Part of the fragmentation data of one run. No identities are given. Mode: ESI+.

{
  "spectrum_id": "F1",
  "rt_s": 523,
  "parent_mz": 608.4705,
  "mz": [309.2775, 608.4753, 310.2801, 331.1720, 592.4421, 353.2984, 591.4474, 570.4704, 323.2495, 197.1173, 247.2408, 142.9379, 606.8841, 93.0697, 260.1962, 588.5055, 311.2855, 133.0818, 394.7248, 451.3345, 553.2738, 593.4661, 604.4057, 141.9733, 221.1310, 413.1680, 328.1992, 547.2280],
  "intensity": [100, 92, 34, 23, 21, 19, 17, 13, 12, 11, 11, 11, 10, 10, 10, 10, 10, 9, 9, 9, 9, 9, 9, 9, 9, 9, 9, 9]
}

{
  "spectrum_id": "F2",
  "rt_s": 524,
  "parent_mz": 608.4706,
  "mz": [309.2791, 608.4744, 310.2805, 605.4191, 311.2841, 592.4483, 591.4480, 573.3493, 456.2232, 306.2116, 390.1950, 536.3007, 115.0532, 265.9651, 293.2191, 331.1671, 156.0733, 424.1757, 504.8356, 242.9537, 323.2963, 401.9369, 532.2846, 574.4650, 606.3281, 606.3798, 108.0768, 183.0973],
  "intensity": [100, 61, 32, 23, 21, 16, 15, 14, 13, 13, 12, 12, 12, 12, 12, 12, 11, 11, 11, 11, 11, 11, 11, 10, 10, 10, 9, 9]
}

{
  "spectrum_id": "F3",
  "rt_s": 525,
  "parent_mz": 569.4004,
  "mz": [569.4028, 226.9490, 362.9286, 288.1488, 287.1559, 567.8494, 187.1648, 561.8893, 562.3659, 473.7545, 227.9549, 287.1362, 381.2833, 391.7144, 340.7717, 430.9160, 158.9635, 201.9532, 504.4338, 261.0965, 463.9120, 506.5414, 289.1407, 438.1773, 310.2827, 477.7527, 566.5222, 304.9803],
  "intensity": [100, 4, 2, 2, 1, 1, 1, 1, 1, 1, 1, 1, 1, 1, 1, 1, 1, 1, 1, 1, 1, 1, 1, 1, 1, 1, 1, 1]
}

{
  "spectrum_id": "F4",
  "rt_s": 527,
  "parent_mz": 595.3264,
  "mz": [595.3273, 567.2962, 421.2334, 508.2829, 509.2905, 593.2679, 422.2369, 566.2946, 568.3021, 593.4073, 507.2671, 493.2573, 436.3083, 510.2968, 521.2869, 192.1640, 243.1306, 274.9428, 480.2437, 436.2570, 481.2430, 539.4442, 466.2336, 369.2580, 492.1803, 226.9539, 277.0722, 499.4615],
  "intensity": [100, 18, 17, 13, 9, 6, 6, 6, 6, 5, 5, 4, 3, 3, 3, 3, 3, 3, 3, 3, 3, 3, 3, 3, 3, 3, 3, 3]
}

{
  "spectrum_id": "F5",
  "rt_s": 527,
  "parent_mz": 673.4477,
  "mz": [673.4503, 671.3488, 671.4619, 257.1077, 129.9892, 670.9705, 158.9584, 670.3375, 543.2552, 114.1285, 466.9085, 563.3050, 651.9103, 550.2217, 615.2386, 200.9586, 393.1965, 540.9151, 567.7776, 670.3994, 670.4709, 446.3385, 497.3066, 594.2331, 669.4258, 670.2917, 336.9319, 616.4437],
  "intensity": [100, 5, 4, 4, 4, 3, 3, 3, 3, 3, 3, 3, 3, 3, 3, 3, 3, 3, 3, 3, 3, 3, 3, 3, 3, 3, 2, 2]
}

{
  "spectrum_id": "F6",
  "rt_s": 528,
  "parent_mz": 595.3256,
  "mz": [595.3265, 421.2365, 508.2835, 567.2961, 493.2639, 568.3048, 422.2452, 593.2759, 566.2850, 533.2609, 534.2761, 569.2958, 285.2883, 521.3002, 509.2818, 479.2377, 522.2947, 507.2819, 495.2691, 371.4486, 555.0920, 413.3826, 491.2223, 305.8737, 434.2526, 506.2315, 480.2521, 315.2062],
  "intensity": [100, 17, 15, 13, 9, 9, 9, 8, 7, 5, 5, 4, 4, 4, 4, 4, 4, 4, 3, 3, 3, 3, 3, 3, 3, 3, 3, 3]
}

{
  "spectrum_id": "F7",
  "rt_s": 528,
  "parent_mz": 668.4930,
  "mz": [668.4911, 171.1363, 199.1704, 659.9022, 185.1531, 284.3109, 587.4578, 395.3540, 666.4266, 163.1128, 172.1406, 612.2305, 303.2236, 425.3363, 501.3078, 627.3225, 653.4556, 226.9485, 352.1245, 416.2119, 514.2337, 65.0941, 115.9665, 564.2214, 130.0889, 610.8229, 435.2403, 462.8707],
  "intensity": [100, 62, 57, 13, 12, 12, 12, 10, 9, 9, 9, 9, 9, 9, 9, 9, 9, 9, 9, 9, 9, 9, 9, 9, 8, 8, 8, 5]
}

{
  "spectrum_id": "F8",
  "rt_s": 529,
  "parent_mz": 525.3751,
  "mz": [525.3752, 522.5927, 523.5956, 523.2828, 270.3191, 522.8083, 177.1067, 522.3578, 184.8894, 460.6592, 518.3354, 273.8350, 382.8038, 471.2620, 519.2194, 207.1676, 311.2893, 522.2078, 406.1552, 211.1108, 279.0401, 353.2089, 399.8226, 523.4325, 320.8603, 509.3980, 402.7450, 513.3045],
  "intensity": [100, 12, 7, 2, 1, 1, 1, 1, 1, 1, 1, 1, 1, 1, 1, 1, 1, 1, 1, 1, 1, 1, 1, 1, 1, 1, 1, 1]
}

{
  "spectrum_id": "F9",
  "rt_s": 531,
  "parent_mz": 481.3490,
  "mz": [481.3495, 479.3341, 352.4200, 441.2943, 184.1192, 219.0996, 267.1737, 140.1085, 479.7788, 444.3054, 199.0922, 478.4307, 479.5348, 281.1351, 363.2284, 448.0385, 275.2793, 310.2857, 456.7587, 479.2569, 201.1136, 465.4814, 353.3264, 416.2119, 394.0056, 449.3369, 194.9272, 390.7610],
  "intensity": [100, 2, 2, 1, 1, 1, 1, 1, 1, 1, 1, 1, 1, 1, 1, 1, 1, 1, 1, 1, 1, 1, 1, 1, 1, 1, 1, 1]
}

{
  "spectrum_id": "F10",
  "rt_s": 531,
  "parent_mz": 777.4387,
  "mz": [777.4414, 430.9120, 226.9613, 677.3827, 478.7921, 514.4322, 352.8947, 143.1044, 471.3007, 763.6063, 301.2065, 595.4218, 677.5009, 185.1334, 354.1295, 775.8867, 197.1425, 593.4227, 174.0972, 418.8838, 501.3132, 543.1063, 243.0776, 268.1831, 774.8615, 537.2595, 541.7806, 596.4470],
  "intensity": [100, 15, 15, 14, 11, 11, 11, 10, 10, 10, 9, 9, 9, 9, 9, 9, 9, 9, 9, 9, 9, 9, 8, 8, 8, 8, 8, 8]
}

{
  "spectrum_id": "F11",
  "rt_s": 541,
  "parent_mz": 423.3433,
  "mz": [423.3458, 420.2706, 316.9121, 318.1995, 275.9406, 298.0650, 347.1944, 341.2053, 295.1994, 217.0807, 353.3104, 257.7849, 349.3486, 216.9195, 226.9463, 371.1117, 288.9250, 369.1666, 377.8014],
  "intensity": [100, 10, 6, 6, 5, 5, 5, 5, 5, 5, 4, 4, 4, 4, 4, 4, 4, 4, 4]
}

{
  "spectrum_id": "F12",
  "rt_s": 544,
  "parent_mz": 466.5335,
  "mz": [466.5326, 464.2803, 463.2742, 288.2714, 463.7793, 271.1478, 362.3759, 242.2873, 241.1548, 332.1851, 226.2248, 451.4240, 333.8703, 447.4031, 214.2514, 326.2375, 389.2954, 244.2927, 226.2060],
  "intensity": [100, 16, 10, 9, 9, 8, 8, 7, 7, 7, 6, 6, 6, 6, 6, 6, 6, 6, 5]
}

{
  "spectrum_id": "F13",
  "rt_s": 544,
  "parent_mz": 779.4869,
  "mz": [779.4910, 493.2807, 565.3009, 494.2771, 566.3007, 609.3501, 763.4863, 413.2046, 194.0143, 680.3925, 663.4092, 706.4068, 471.3012, 442.9352, 515.1644, 777.5723, 413.3102, 289.1337, 381.2986, 405.2575, 525.2097, 379.2959, 559.2972, 683.4329, 226.9469, 387.1386, 437.2111, 747.5128],
  "intensity": [100, 24, 23, 16, 16, 14, 13, 12, 11, 11, 11, 11, 11, 10, 10, 10, 10, 10, 10, 10, 10, 9, 9, 9, 9, 9, 9, 9]
}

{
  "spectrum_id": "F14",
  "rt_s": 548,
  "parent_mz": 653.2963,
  "mz": [653.2964, 565.2445, 567.2498, 566.2445, 226.9482, 480.2461, 503.2448, 649.4688, 465.2261, 521.2552, 162.0548, 354.2088, 481.2411, 491.4436, 550.3389, 340.2611, 350.2979, 473.1265, 517.8196, 401.3527, 493.3736, 149.0992, 482.2453, 651.6517, 468.2387, 491.3730, 580.2723, 595.1266],
  "intensity": [100, 62, 20, 19, 15, 14, 12, 12, 12, 11, 10, 10, 10, 10, 10, 10, 10, 10, 10, 9, 9, 9, 9, 9, 9, 9, 9, 9]
}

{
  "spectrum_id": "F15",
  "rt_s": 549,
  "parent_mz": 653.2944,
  "mz": [653.2973, 565.2432, 566.2441, 465.2314, 503.2504, 480.2458, 547.2270, 481.2454, 651.5413, 567.2569, 492.3929, 537.2452, 581.2925, 636.4886, 466.2363, 236.0576, 649.4634, 555.4677, 491.3752, 475.3497, 535.4578, 337.1732, 562.3961, 651.4604, 538.3032, 649.4229, 226.9522, 479.2322],
  "intensity": [100, 68, 38, 25, 24, 21, 19, 15, 12, 10, 10, 9, 8, 8, 8, 8, 7, 7, 7, 7, 7, 6, 6, 6, 6, 6, 6, 6]
}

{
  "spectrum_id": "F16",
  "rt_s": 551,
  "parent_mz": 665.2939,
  "mz": [665.2953, 564.2717, 563.2231, 565.2731, 505.2514, 536.2328, 226.9418, 501.2236, 491.2389, 535.2682, 519.2498, 663.4334, 536.2819, 520.2399, 593.3157, 549.2396, 506.2477, 591.2534, 662.2835, 502.2244, 619.2479, 448.2489, 474.2396, 503.2117, 236.1154, 550.2443, 431.7054, 612.5798],
  "intensity": [100, 24, 15, 14, 11, 7, 7, 6, 6, 6, 6, 6, 5, 5, 5, 5, 5, 5, 5, 5, 4, 4, 4, 4, 4, 4, 4, 4]
}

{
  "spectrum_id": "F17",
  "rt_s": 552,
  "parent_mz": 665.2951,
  "mz": [665.2950, 564.2716, 565.2764, 501.2207, 505.2595, 563.2246, 536.2419, 591.2515, 566.2772, 519.2337, 535.2369, 503.2194, 661.4872, 550.2491, 491.2407, 502.2388, 249.1534, 226.9522, 457.8992, 519.2681, 364.1924, 584.2946, 233.1947, 145.0969, 313.2671, 549.2520, 385.2346, 524.2651],
  "intensity": [100, 76, 26, 21, 15, 12, 9, 9, 8, 6, 6, 6, 6, 6, 6, 5, 5, 5, 5, 5, 5, 5, 4, 4, 4, 4, 4, 4]
}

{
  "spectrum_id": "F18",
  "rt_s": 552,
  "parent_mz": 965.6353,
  "mz": [965.6339, 227.2091, 827.4262, 228.2039, 316.1537, 258.1552, 962.6721, 546.5345, 424.8970, 424.2162, 356.9026, 692.8555, 947.9661, 932.5384, 167.1150, 221.9783, 900.8436, 276.9592, 408.2231, 492.8864, 581.8052, 662.3018, 811.4774, 451.1992, 662.2147, 731.6154, 934.1984, 226.9475],
  "intensity": [100, 8, 7, 7, 7, 7, 7, 7, 6, 6, 6, 6, 6, 6, 6, 5, 5, 5, 5, 5, 5, 5, 5, 5, 5, 5, 5, 5]
}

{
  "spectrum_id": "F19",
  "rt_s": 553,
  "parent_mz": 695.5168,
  "mz": [695.5146, 693.4653, 112.1174, 432.2763, 420.2657, 130.0934, 226.0682, 254.2116, 449.3030, 480.3827, 465.2923, 507.4365, 693.4022, 280.2213, 516.4925, 520.3216, 603.3346, 439.2894, 678.4875, 313.2656, 339.1306, 381.3874, 430.9119, 531.4395, 626.9235, 196.2464, 490.8516, 525.2726],
  "intensity": [100, 24, 13, 11, 10, 10, 9, 9, 9, 9, 9, 9, 9, 8, 8, 8, 8, 8, 8, 8, 8, 8, 8, 8, 8, 8, 8, 8]
}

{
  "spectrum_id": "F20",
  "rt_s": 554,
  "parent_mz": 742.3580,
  "mz": [724.5037, 725.5078, 634.4529, 726.5099, 635.4566, 651.4606, 501.3360, 650.4559, 622.4469, 652.4604, 502.3372, 503.3480, 465.3282, 636.4633, 624.4631],
  "intensity": [100, 38, 21, 13, 12, 11, 10, 9, 7, 7, 7, 6, 5, 5, 5]
}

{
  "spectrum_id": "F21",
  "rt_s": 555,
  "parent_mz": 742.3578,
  "mz": [724.6628, 725.6658, 634.5885, 651.5999, 635.5981, 501.4467, 650.5953, 726.6625, 624.6033, 636.5980, 622.5988, 502.4496, 559.6684, 560.6838, 596.5977, 309.3736, 487.4176, 503.4606, 325.3777, 465.4274, 435.4373, 739.8057, 652.6012, 653.6086, 266.0735, 489.4385, 623.5906, 548.4697],
  "intensity": [100, 51, 40, 20, 16, 13, 13, 10, 8, 8, 8, 7, 7, 7, 7, 7, 6, 6, 6, 6, 5, 5, 5, 5, 5, 5, 5, 5]
}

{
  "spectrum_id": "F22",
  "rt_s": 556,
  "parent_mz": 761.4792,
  "mz": [493.4881, 509.4910, 495.5083, 511.5049, 691.5843, 757.8308, 138.1215, 309.3781, 251.3127, 243.0246, 331.3638, 672.7425, 696.8345, 715.8167, 348.0457, 508.2441, 185.1187, 227.0514, 399.3747, 758.4173, 641.1513, 681.0239, 715.6303, 731.2593, 207.2228, 289.3027, 563.7123, 624.0930],
  "intensity": [100, 64, 58, 55, 46, 29, 28, 26, 25, 25, 23, 23, 23, 23, 22, 22, 22, 22, 21, 21, 21, 20, 20, 20, 20, 20, 20, 19]
}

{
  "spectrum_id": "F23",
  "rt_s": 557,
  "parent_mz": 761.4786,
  "mz": [509.3809, 493.3801, 511.3944, 510.3851, 494.3802, 291.2545, 512.3998, 111.1385, 496.4010, 563.5820, 309.3076, 219.1587, 717.7343, 495.3957, 295.2934, 251.2537, 541.4065, 668.3187, 130.0239, 344.0603, 654.6146, 365.3051, 536.4207, 305.1533, 339.3726, 758.6287, 311.3306, 493.4662],
  "intensity": [100, 56, 44, 32, 27, 24, 24, 24, 23, 22, 21, 21, 20, 20, 19, 18, 17, 17, 15, 15, 15, 15, 15, 14, 14, 14, 14, 14]
}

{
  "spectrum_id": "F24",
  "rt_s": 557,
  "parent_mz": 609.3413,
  "mz": [421.3218, 522.4070, 582.4371, 422.3311, 581.4375, 507.3795, 535.4277, 476.3492, 508.3837, 467.5014, 436.3496, 493.3577, 495.3691, 509.3932, 553.3932, 227.0024, 476.3853, 431.0050, 477.3546, 219.2677, 248.9277, 315.2600, 342.2867, 138.9607, 423.3245, 433.3264, 563.4194, 607.3586],
  "intensity": [100, 94, 66, 51, 48, 45, 36, 33, 33, 32, 31, 31, 31, 31, 30, 28, 27, 26, 26, 24, 24, 24, 22, 22, 21, 21, 21, 21]
}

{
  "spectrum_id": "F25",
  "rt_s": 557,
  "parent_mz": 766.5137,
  "mz": [495.3974, 511.3972, 763.6550, 512.4034, 762.6451, 311.3207, 226.9976, 764.6471, 567.0115, 509.3882, 510.3825, 496.4015, 764.5745, 431.0077, 127.0654, 403.3512, 117.1218, 511.4865, 730.6242, 585.5784, 219.2618, 291.2575, 133.1129, 242.1225, 493.3820, 566.4776, 243.1363, 309.3048],
  "intensity": [100, 93, 74, 53, 51, 48, 39, 37, 32, 28, 27, 25, 24, 24, 22, 20, 19, 19, 19, 18, 18, 18, 18, 18, 18, 18, 17, 17]
}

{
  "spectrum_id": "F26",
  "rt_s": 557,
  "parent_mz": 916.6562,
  "mz": [227.2470, 171.1748, 228.2502, 216.2102, 637.5296, 782.6797, 399.0931, 649.9174, 912.8213, 470.9401, 647.9805, 762.6439, 765.6481, 495.4179, 533.0560, 608.3695, 570.4641, 645.4071, 783.6861, 321.1219, 567.6768, 568.4596, 613.3383, 901.3251, 172.1803, 798.1057, 413.2937, 334.3240],
  "intensity": [100, 71, 61, 48, 28, 28, 26, 26, 26, 26, 26, 26, 26, 25, 24, 24, 24, 24, 24, 23, 23, 23, 23, 23, 23, 23, 22, 22]
}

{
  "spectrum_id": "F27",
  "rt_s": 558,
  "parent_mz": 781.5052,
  "mz": [781.5051, 567.3105, 413.2137, 495.2889, 301.0909, 226.9507, 429.1714, 623.3749, 526.2682, 707.4301, 637.3914, 568.3161, 315.1037, 581.3274, 624.3804, 764.4883, 651.4002, 666.4312, 609.3564, 311.2613, 357.1477, 457.1960, 485.2404, 373.1153, 389.2696, 497.2458, 763.4930, 316.1116],
  "intensity": [100, 19, 15, 12, 9, 8, 8, 8, 7, 7, 7, 7, 6, 6, 6, 6, 6, 5, 5, 5, 5, 5, 5, 5, 5, 5, 4, 4]
}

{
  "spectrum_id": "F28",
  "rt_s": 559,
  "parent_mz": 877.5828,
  "mz": [877.5851, 227.2020, 873.6241, 226.9566, 874.5590, 786.5065, 746.2180, 214.0475, 289.1065, 374.9130, 609.7810, 873.5325, 456.3381, 487.3574, 506.1692, 522.5947, 607.3997, 741.8923, 743.1222, 430.9064, 674.4197, 543.2979, 741.5226, 171.1425, 336.9355, 199.1717, 233.0339, 339.2007],
  "intensity": [100, 6, 4, 4, 3, 3, 2, 2, 2, 2, 2, 2, 2, 2, 2, 2, 2, 2, 2, 2, 2, 2, 2, 2, 2, 2, 2, 2]
}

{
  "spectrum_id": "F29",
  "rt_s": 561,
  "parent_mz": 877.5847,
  "mz": [877.5851, 874.6274, 227.1986, 228.2041, 171.1381, 226.9520, 873.6359, 677.3953, 172.1427, 265.9672, 604.8717, 817.4484, 557.2913, 744.2678, 165.0122, 554.1412, 427.0049, 401.1174, 339.1753, 643.4672, 229.2036, 660.7775, 875.3582, 353.2280, 609.0787, 763.4644, 336.9138, 386.2268],
  "intensity": [100, 4, 3, 2, 2, 2, 2, 1, 1, 1, 1, 1, 1, 1, 1, 1, 1, 1, 1, 1, 1, 1, 1, 1, 1, 1, 1, 1]
}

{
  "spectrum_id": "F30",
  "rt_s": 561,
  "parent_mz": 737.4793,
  "mz": [737.4786, 311.2563, 469.2721, 509.2689, 559.4357, 510.2689, 723.4926, 493.3853, 226.9472, 734.5349, 120.0964, 158.9585, 349.2407, 211.1919, 297.2477, 511.3139, 693.8367, 337.2719, 258.1833, 291.2324, 733.5627, 496.3061, 105.0690, 224.2112, 251.0928, 211.1139, 296.1918, 424.8854],
  "intensity": [100, 18, 17, 15, 15, 12, 9, 9, 9, 8, 8, 8, 8, 8, 8, 7, 7, 7, 7, 7, 7, 7, 7, 7, 7, 7, 7, 7]
}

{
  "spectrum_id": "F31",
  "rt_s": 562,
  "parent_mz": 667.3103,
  "mz": [667.3118, 664.9403, 664.4391, 665.4424, 226.9511, 566.8752, 288.9271, 665.5219, 362.9251, 663.4988, 665.3648, 158.9672, 430.9130, 665.2935, 385.2344, 565.2657, 535.2764, 663.4476, 665.5643, 664.7786, 659.0341, 634.9071, 163.1181, 665.7853, 391.9152, 135.0015, 186.0718, 556.8431],
  "intensity": [100, 23, 20, 19, 18, 8, 8, 7, 6, 6, 6, 5, 5, 5, 4, 4, 4, 4, 4, 4, 4, 4, 4, 4, 3, 3, 3, 3]
}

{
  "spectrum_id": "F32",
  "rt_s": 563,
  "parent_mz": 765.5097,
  "mz": [765.5108, 495.2934, 763.4939, 511.2888, 512.2867, 362.9276, 496.2920, 226.9507, 293.1000, 237.2303, 511.0349, 762.4929, 163.1461, 762.5431, 493.2939, 138.1368, 458.2280, 311.2569, 131.0033, 383.2444, 158.9635, 293.2364, 324.1918, 217.1570, 320.8535, 356.9032, 352.8952, 727.7512],
  "intensity": [100, 25, 21, 8, 6, 6, 6, 5, 5, 5, 5, 5, 5, 5, 4, 4, 4, 4, 4, 4, 4, 4, 4, 4, 4, 4, 3, 3]
}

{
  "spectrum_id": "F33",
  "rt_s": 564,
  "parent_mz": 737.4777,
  "mz": [737.4783, 260.2442, 510.2769, 574.5042, 325.2355, 469.2771, 509.2747, 490.8084, 733.3943, 448.3003, 538.2294, 722.5419, 226.9523, 312.2771, 487.3005, 327.9294, 347.7248, 211.2081, 295.0899, 311.2643, 498.9105, 735.5481, 162.1131, 422.2149, 734.5504, 229.2066, 245.1832, 591.5439],
  "intensity": [100, 16, 13, 10, 10, 9, 9, 8, 8, 8, 8, 8, 8, 8, 8, 7, 7, 7, 7, 7, 7, 7, 7, 7, 7, 7, 7, 6]
}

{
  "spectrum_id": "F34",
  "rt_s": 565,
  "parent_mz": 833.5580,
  "mz": [833.5604, 830.6123, 829.6087, 765.5155, 227.2015, 831.5314, 766.5270, 830.4718, 171.1365, 228.2012, 172.1447, 830.5103, 813.4970, 373.1886, 565.4469],
  "intensity": [100, 3, 3, 3, 3, 1, 1, 1, 1, 1, 1, 1, 1, 1, 1]
}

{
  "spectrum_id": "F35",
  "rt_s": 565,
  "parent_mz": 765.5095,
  "mz": [765.5118, 763.4974, 495.2951, 496.2969, 293.2051, 511.2870, 226.9519, 509.2905, 255.2125, 158.9625, 200.1266, 319.2226, 636.1973, 228.0749, 294.2151, 546.4422, 762.4725, 446.8937, 347.1904, 307.2713, 466.5345, 556.4672, 512.2854, 149.1064, 294.9325, 498.8747, 762.5234, 762.7493],
  "intensity": [100, 40, 14, 13, 9, 8, 8, 6, 6, 5, 5, 5, 5, 5, 5, 5, 5, 5, 5, 5, 5, 5, 4, 4, 4, 4, 4, 4]
}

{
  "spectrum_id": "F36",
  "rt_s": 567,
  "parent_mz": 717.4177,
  "mz": [717.4222, 597.4727, 226.9521, 158.9661, 378.9088, 715.5026, 258.1367, 175.1391, 185.1311, 598.4709, 222.1984, 242.9231, 356.2797, 271.7022, 326.8997, 215.1265, 538.2623, 591.2443, 268.9503, 447.2984, 537.4314, 199.1713, 341.0622, 109.0309, 382.3063, 390.3333, 451.3399, 491.3690],
  "intensity": [100, 31, 17, 15, 15, 11, 10, 10, 10, 10, 10, 10, 10, 9, 9, 9, 9, 9, 9, 9, 9, 9, 9, 8, 8, 8, 8, 8]
}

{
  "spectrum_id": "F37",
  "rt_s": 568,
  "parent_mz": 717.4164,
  "mz": [717.4209, 597.4670, 535.4290, 158.9621, 265.9654, 715.3768, 598.4799, 515.8878, 339.6851, 391.1711, 537.2374, 549.3077, 592.2511, 554.4460, 170.0483, 285.2417, 624.5651, 651.9211, 714.5099, 241.1859, 262.9038, 183.1332, 313.2787, 509.4841, 648.5310, 714.5557, 108.0811, 226.9488],
  "intensity": [100, 34, 23, 16, 15, 14, 14, 14, 13, 11, 11, 11, 11, 10, 10, 10, 10, 10, 10, 9, 9, 9, 9, 9, 9, 9, 9, 9]
}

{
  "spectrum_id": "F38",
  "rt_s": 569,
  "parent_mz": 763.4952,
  "mz": [763.4964, 495.2903, 509.2729, 510.2794, 291.1936, 171.1373, 227.1990, 761.4964, 562.4579, 311.2548, 496.2995, 251.2014, 312.2620, 760.4737, 272.1285, 199.1626, 159.0688, 230.0569, 759.6578, 511.2707, 109.0286, 172.1464, 584.4733, 243.0855, 325.2426, 637.2412, 303.2247, 646.4489],
  "intensity": [100, 14, 12, 5, 5, 5, 4, 3, 2, 2, 2, 2, 2, 1, 1, 1, 1, 1, 1, 1, 1, 1, 1, 1, 1, 1, 1, 1]
}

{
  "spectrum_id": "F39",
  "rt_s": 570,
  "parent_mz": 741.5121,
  "mz": [561.4504, 311.2558, 325.2388, 562.4524, 312.2557, 251.1996, 326.2422, 579.4614, 563.4515, 737.4928, 223.2058, 674.5800, 109.1018, 237.2166, 135.1158, 252.1984, 313.2674, 718.1826, 127.1188, 561.6671, 148.8416, 137.1336, 668.3151, 739.4814, 181.1608, 163.1475, 244.0905, 580.4614],
  "intensity": [100, 53, 46, 34, 24, 20, 14, 14, 12, 10, 8, 7, 7, 6, 6, 6, 5, 5, 5, 5, 5, 5, 5, 5, 5, 5, 5, 5]
}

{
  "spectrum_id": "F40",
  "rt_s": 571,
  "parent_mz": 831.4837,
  "mz": [763.4960, 764.4995, 765.5086, 255.2321, 829.5030, 288.9206, 510.2677, 497.3040, 789.4597, 351.1885, 601.4324, 785.4760, 813.4781, 583.3385, 304.9106, 175.1521, 171.1400, 399.1705, 783.4511, 143.1057, 278.0505, 353.2663, 509.2793, 671.3998, 789.1436, 794.2171, 663.3763, 144.1063],
  "intensity": [100, 36, 22, 15, 14, 13, 12, 10, 9, 9, 8, 8, 8, 8, 7, 7, 7, 7, 7, 7, 7, 7, 7, 7, 7, 7, 7, 7]
}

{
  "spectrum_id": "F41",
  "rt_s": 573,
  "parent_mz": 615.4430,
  "mz": [615.4451, 613.3387, 133.0822, 398.8169, 277.1341, 312.3088, 613.5421, 193.0453, 390.2347, 247.2038, 313.2803, 405.2497, 327.9619, 613.8428, 158.9606, 175.1284, 332.1779, 549.2533, 226.9509, 497.3514, 308.1758, 437.3528, 173.1272, 378.9024, 183.0840, 612.4078, 361.0891, 552.3016],
  "intensity": [100, 21, 5, 4, 3, 3, 3, 3, 3, 3, 3, 3, 3, 3, 3, 3, 3, 2, 2, 2, 2, 2, 2, 2, 2, 2, 2, 2]
}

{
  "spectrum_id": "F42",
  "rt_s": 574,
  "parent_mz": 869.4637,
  "mz": [869.4625, 655.2676, 851.4517, 697.3205, 656.2808, 795.3965, 796.3913, 571.1829, 343.1046, 479.3027, 797.3821, 753.3732, 515.1047, 268.9672, 126.9483, 698.3309, 763.4844, 403.0279, 404.9047, 527.8307, 555.7067, 125.9368, 460.0471, 604.2643, 481.3564, 766.3425, 459.0551, 613.2260],
  "intensity": [100, 26, 26, 24, 21, 21, 21, 19, 16, 15, 15, 15, 14, 14, 13, 13, 13, 12, 12, 12, 12, 12, 12, 11, 11, 11, 11, 11]
}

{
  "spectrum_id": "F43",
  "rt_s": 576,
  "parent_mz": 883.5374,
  "mz": [883.5359, 657.3454, 629.3243, 721.4884, 881.5150, 658.3389, 722.4935, 745.4846, 879.4831, 348.0998, 631.3325, 211.0040, 226.9534, 816.5042, 257.2451, 689.3512, 630.3156, 313.2662, 577.1924, 748.9664, 153.0203, 730.0994, 591.2776, 678.1363, 291.0830, 577.3072, 231.1481, 405.1174],
  "intensity": [100, 16, 10, 8, 8, 7, 7, 7, 7, 6, 5, 5, 5, 5, 5, 5, 5, 5, 5, 5, 5, 5, 4, 4, 4, 4, 4, 4]
}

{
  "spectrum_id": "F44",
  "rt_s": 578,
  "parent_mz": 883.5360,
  "mz": [883.5365, 657.3441, 658.3586, 795.3615, 630.3293, 659.3301, 226.9512, 496.2952, 583.2374, 220.2207, 560.5139, 159.0688, 349.1624, 661.3464, 373.0886, 475.9573, 629.3085, 200.9727, 404.1163, 751.3264, 321.8665, 562.1483, 709.8279, 387.0289, 538.4832, 569.4150, 591.2967, 483.0523],
  "intensity": [100, 11, 6, 5, 5, 4, 4, 4, 4, 4, 4, 4, 4, 4, 3, 3, 3, 3, 3, 3, 3, 3, 3, 3, 3, 3, 3, 3]
}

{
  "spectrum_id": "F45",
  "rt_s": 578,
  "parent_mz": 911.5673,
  "mz": [911.5641, 513.2979, 226.9490, 909.5402, 417.0898, 377.1399, 400.2751, 700.2838, 301.1791, 268.9597, 158.9609, 522.9360, 727.3428, 824.7936, 307.1806, 381.0964, 810.3506, 197.0281, 874.0349, 207.1019, 422.2351, 702.8801, 522.6038, 763.4801, 724.4633, 779.8007, 181.0215, 247.2004],
  "intensity": [100, 17, 13, 7, 7, 7, 7, 6, 6, 6, 6, 6, 6, 6, 6, 6, 6, 5, 5, 5, 5, 5, 5, 5, 5, 5, 5, 5]
}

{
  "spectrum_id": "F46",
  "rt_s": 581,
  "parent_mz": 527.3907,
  "mz": [527.3915, 525.2847, 524.6016, 449.3370, 523.6000, 525.5990, 177.1129, 482.8551, 489.4023, 347.1790, 384.2302, 525.3995, 520.8804, 525.3439, 349.1844, 271.1541, 525.8387, 440.1661, 226.9555, 327.2013, 524.3702, 312.2908, 524.3383, 432.4255, 243.1193, 360.1550, 460.2918, 461.0094],
  "intensity": [100, 11, 3, 2, 2, 2, 2, 2, 2, 2, 2, 2, 2, 2, 2, 2, 2, 2, 2, 2, 2, 2, 2, 1, 1, 1, 1, 1]
}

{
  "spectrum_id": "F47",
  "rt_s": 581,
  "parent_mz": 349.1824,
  "mz": [349.1835, 213.0933, 214.1085, 216.1284, 267.1217, 171.1164, 235.0952, 243.0094, 217.1244, 203.0999, 203.1396, 243.1118, 217.8758],
  "intensity": [100, 13, 13, 12, 11, 10, 10, 10, 9, 9, 9, 8, 8]
}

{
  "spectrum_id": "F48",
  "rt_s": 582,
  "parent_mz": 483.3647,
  "mz": [483.3672, 480.5504, 481.5503, 481.2613, 204.1627, 441.3039, 210.1177, 481.4593, 481.3577, 332.2147, 445.8015, 295.2169, 356.1523, 316.0522, 336.3959, 402.9138, 480.2355, 199.0957, 413.2787, 478.8894, 404.1852, 480.4525, 480.6942, 70.9464, 417.1720, 463.3512, 236.9304, 291.8820],
  "intensity": [100, 23, 16, 8, 2, 1, 1, 1, 1, 1, 1, 1, 1, 1, 1, 1, 1, 1, 1, 1, 1, 1, 1, 1, 1, 1, 1, 1]
}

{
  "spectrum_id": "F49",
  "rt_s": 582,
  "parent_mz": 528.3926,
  "mz": [528.3968, 525.2900, 526.2970, 524.5984, 195.1307, 525.6273, 525.4990, 243.1218, 255.1908, 450.2543, 232.1219, 459.1964, 295.2477, 308.0994, 314.7515, 221.2058, 254.1300, 311.2901, 437.1661, 456.1011, 470.1578, 526.3401, 185.8902, 320.8754, 364.1633, 487.3629, 500.2770, 140.0288],
  "intensity": [100, 84, 61, 44, 26, 24, 24, 23, 23, 23, 22, 22, 21, 21, 21, 20, 20, 20, 20, 20, 20, 20, 19, 19, 19, 19, 19, 18]
}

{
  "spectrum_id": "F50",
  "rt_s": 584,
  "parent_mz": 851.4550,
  "mz": [851.4587, 583.2581, 521.1880, 306.9091, 495.3167, 744.4099, 595.2000, 783.3297, 815.4863, 522.5938, 207.0449, 226.9530, 767.8600, 223.1280, 191.1862, 279.1870, 291.2328, 152.0348, 689.4147, 341.0476, 847.4965, 312.1614, 335.2578, 651.8759, 836.9168, 530.3496, 762.4428, 839.5732],
  "intensity": [100, 17, 15, 10, 9, 9, 9, 9, 9, 8, 8, 8, 8, 8, 8, 8, 8, 7, 7, 7, 7, 7, 6, 6, 6, 6, 6, 6]
}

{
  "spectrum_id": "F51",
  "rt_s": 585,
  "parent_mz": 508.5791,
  "mz": [508.5789, 232.1294, 490.5348, 254.2912, 415.2667, 245.0616, 435.1866, 474.4388, 441.2759, 271.1379, 161.1111, 199.0912, 319.9022, 405.3976, 268.3040, 292.2351, 437.2409, 256.3043, 371.1613, 506.3259, 349.2777, 505.3949, 506.4245, 238.1599, 270.3127, 299.3099, 467.8078, 226.9579],
  "intensity": [100, 12, 10, 9, 9, 9, 9, 9, 9, 8, 8, 8, 8, 8, 7, 7, 7, 7, 7, 7, 6, 6, 6, 6, 6, 6, 6, 6]
}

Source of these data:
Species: Cyanobacteria
Acquired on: maXis
Study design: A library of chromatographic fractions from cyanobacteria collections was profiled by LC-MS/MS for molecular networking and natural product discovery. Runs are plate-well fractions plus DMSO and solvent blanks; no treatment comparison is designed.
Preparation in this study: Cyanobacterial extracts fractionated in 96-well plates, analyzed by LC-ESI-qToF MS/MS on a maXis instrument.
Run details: method: LC-ESI-qToF MS/MS, maXis
Title: Cyanobacteria
